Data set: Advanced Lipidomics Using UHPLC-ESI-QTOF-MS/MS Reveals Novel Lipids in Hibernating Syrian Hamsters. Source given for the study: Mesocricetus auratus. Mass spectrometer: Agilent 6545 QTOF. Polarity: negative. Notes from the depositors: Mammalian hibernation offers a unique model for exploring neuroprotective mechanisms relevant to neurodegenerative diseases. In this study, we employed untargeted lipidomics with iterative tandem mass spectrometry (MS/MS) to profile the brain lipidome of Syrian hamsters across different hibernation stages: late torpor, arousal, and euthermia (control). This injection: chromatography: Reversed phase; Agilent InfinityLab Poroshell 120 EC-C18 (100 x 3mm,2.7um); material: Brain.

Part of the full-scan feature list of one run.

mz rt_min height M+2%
551.009 13.65 1.6e3 -
878.815 13.65 5.4e2 -
605.021 13.68 7.7e2 -
213.186 13.68 6.5e2 -
131.034 13.68 6.4e2 -
611.276 13.68 6.3e2 -
337.204 13.71 6.5e2 -
101.060 13.71 4.9e2 -
773.006 13.72 5.6e2 -
890.817 13.74 2.9e3 21
794.760 13.74 1.6e3 26
893.791 13.74 6.8e2 -
93.034 13.74 6.6e2 -
570.972 13.74 5.6e2 -
482.297 13.75 7.4e2 -
306.995 13.75 5.5e2 -
1053.884 13.76 1.1e3 36
983.994 13.76 5.5e2 -
838.786 13.76 1.1e3 -
270.251 13.80 5.4e2 -
158.975 13.81 1.4e3 -
605.024 13.82 7.9e2 -
583.245 13.82 5.6e2 -
932.877 13.82 5.0e2 -
353.201 13.83 6.4e2 -
437.435 13.83 5.3e2 -
78.918 13.83 5.1e2 -
421.202 13.85 7.2e2 -
778.601 13.85 6.4e2 -
563.576 13.85 6.1e2 -
482.298 13.87 6.2e2 -
396.392 13.87 5.4e2 -
127.076 13.87 5.0e2 -
920.864 13.88 7.3e2 -
519.347 13.88 7.1e2 -
121.029 13.88 1.2e3 -
451.451 13.88 5.3e2 -
433.318 13.90 5.4e2 -
605.019 13.90 7.6e2 -
582.368 13.90 5.3e2 -
882.980 13.90 4.9e2 -
423.297 13.92 6.6e2 -
936.858 13.93 5.4e2 -
312.298 13.95 6.8e2 -
317.020 13.96 5.7e2 -
337.204 13.97 6.7e2 -
882.982 13.97 5.5e2 -
773.000 13.97 5.3e2 -
808.775 13.99 1.0e3 -
294.180 13.99 6.2e2 -
83.012 14.00 5.2e2 -
701.034 14.00 4.9e2 -
470.031 14.02 1.3e3 -
940.955 14.02 6.5e2 -
820.775 14.02 5.4e2 -
122.969 14.02 1.3e3 -
341.198 14.03 6.3e2 -
605.025 14.03 6.6e2 -
471.033 14.03 5.0e2 -
461.334 14.04 5.1e2 -
983.019 14.04 1.7e3 -
488.970 14.07 5.7e2 -
305.057 14.09 5.9e2 -
138.019 14.09 5.3e2 -
934.870 14.10 6.9e2 -
933.861 14.10 6.8e2 -
577.591 14.10 5.3e2 -
279.232 14.11 8.9e2 -
185.081 14.11 6.3e2 -
906.848 14.12 5.4e2 -
758.024 14.12 5.4e2 -
501.241 14.13 7.2e2 -
402.999 14.13 7.1e2 -
83.012 14.15 5.3e2 -
720.590 14.15 4.9e2 -
359.187 14.16 5.0e2 -
778.606 14.18 6.0e2 -
1046.994 14.18 5.1e2 -
93.045 14.18 5.0e2 -
353.202 14.18 5.8e2 -
918.849 14.20 6.7e2 -
319.015 14.20 5.7e2 -
482.299 14.21 5.8e2 -
551.026 14.23 1.9e3 -
822.791 14.23 1.1e3 -
773.009 14.23 5.1e2 -
413.038 14.24 9.6e2 -
253.084 14.24 6.5e2 -
605.018 14.26 8.6e2 -
359.030 14.27 1.9e3 -
633.019 14.27 1.3e3 -
715.019 14.27 7.3e2 -
823.794 14.27 6.5e2 -
605.028 14.27 6.1e2 -
965.998 14.27 5.3e2 -
232.170 14.29 7.9e2 -
317.020 14.32 5.3e2 -
407.187 14.35 1.0e3 -
940.952 14.36 5.3e2 -
489.190 14.36 6.0e2 -
948.895 14.36 5.1e2 -
731.005 14.36 5.4e2 -
83.012 14.36 5.1e2 -
390.000 14.37 8.0e2 -
157.123 14.38 8.8e2 -
920.864 14.38 6.0e2 -
341.268 14.38 5.8e2 -
983.994 14.38 5.6e2 -
446.963 14.38 4.9e2 -
964.890 14.40 6.3e2 -
132.923 14.42 1.5e3 -
983.019 14.42 1.3e3 -
242.176 14.42 5.0e2 -
277.028 14.43 1.3e3 -
495.040 14.43 6.0e2 -
482.297 14.43 5.3e2 -
1079.976 14.46 5.7e2 -
471.033 14.52 5.0e2 -
195.025 14.52 4.9e2 -
294.180 14.52 5.6e2 -
270.251 14.53 5.5e2 -
84.028 14.53 4.9e2 -
381.232 14.54 5.6e2 -
93.045 14.56 5.0e2 -
605.026 14.56 6.3e2 -
699.478 14.57 6.7e2 -
205.159 14.57 5.9e2 -
80.917 14.58 7.6e2 -
456.280 14.58 5.2e2 -
183.102 14.59 1.1e3 -
269.212 14.59 1.0e3 -
101.001 14.59 6.7e2 -
131.034 14.60 5.4e2 -
331.036 14.60 5.0e2 -
338.238 14.61 6.5e2 -
280.978 14.61 5.5e2 -
130.943 14.62 5.8e2 -
447.270 14.64 1.0e3 -
860.923 14.64 5.6e2 -
687.023 14.66 5.1e2 -
327.182 14.66 6.4e2 -
317.020 14.72 5.6e2 -
353.202 14.72 7.1e2 -
99.971 14.72 5.6e2 -
401.018 14.72 4.9e2 -
471.002 14.73 5.1e2 -
143.021 14.74 6.4e2 -
446.978 14.75 5.0e2 -
359.187 14.77 5.2e2 -
509.020 14.78 6.8e2 -
528.965 14.78 6.0e2 -
1004.026 14.81 6.6e2 -
773.005 14.82 5.9e2 -
610.968 14.82 5.4e2 -
732.982 14.83 9.8e2 -
116.972 14.84 2.3e3 -
482.297 14.84 7.5e2 -
622.983 14.85 6.6e2 -
844.950 14.85 6.3e2 -
305.057 14.85 5.3e2 -
270.251 14.88 5.1e2 -
403.264 14.89 8.5e2 -
583.244 14.90 5.7e2 -
205.159 14.91 5.8e2 -
1062.017 14.93 7.1e2 -
778.591 14.93 5.4e2 -
326.187 14.93 2.3e3 -
312.298 14.93 5.8e2 -
623.572 14.93 5.5e2 -
896.985 14.98 6.5e2 -
992.920 14.98 5.3e2 -
446.961 14.98 5.0e2 -
241.217 15.00 1.8e3 -
773.014 15.00 5.6e2 -
605.026 15.00 6.8e2 -
304.046 15.00 6.8e2 -
948.895 15.00 5.8e2 -
263.012 15.01 5.9e2 -
288.029 15.01 5.5e2 -
322.967 15.02 8.2e2 -
313.167 15.02 5.9e2 -
345.015 15.02 1.6e3 -
633.013 15.02 1.3e3 -
381.232 15.02 5.2e2 -
224.022 15.02 5.6e2 -
119.946 15.06 5.8e2 -
591.025 15.06 5.8e2 -
772.999 15.07 6.1e2 -
313.169 15.08 5.4e2 -
715.024 15.08 4.9e2 -
1134.891 15.08 6.5e2 -
353.202 15.08 6.3e2 -
537.029 15.08 5.8e2 -
396.392 15.09 4.9e2 -
1071.893 15.11 1.2e3 35
113.022 15.11 8.2e2 -
858.945 15.11 4.9e2 -
89.024 15.14 8.1e2 -
940.952 15.14 4.9e2 -
355.285 15.15 6.2e2 -
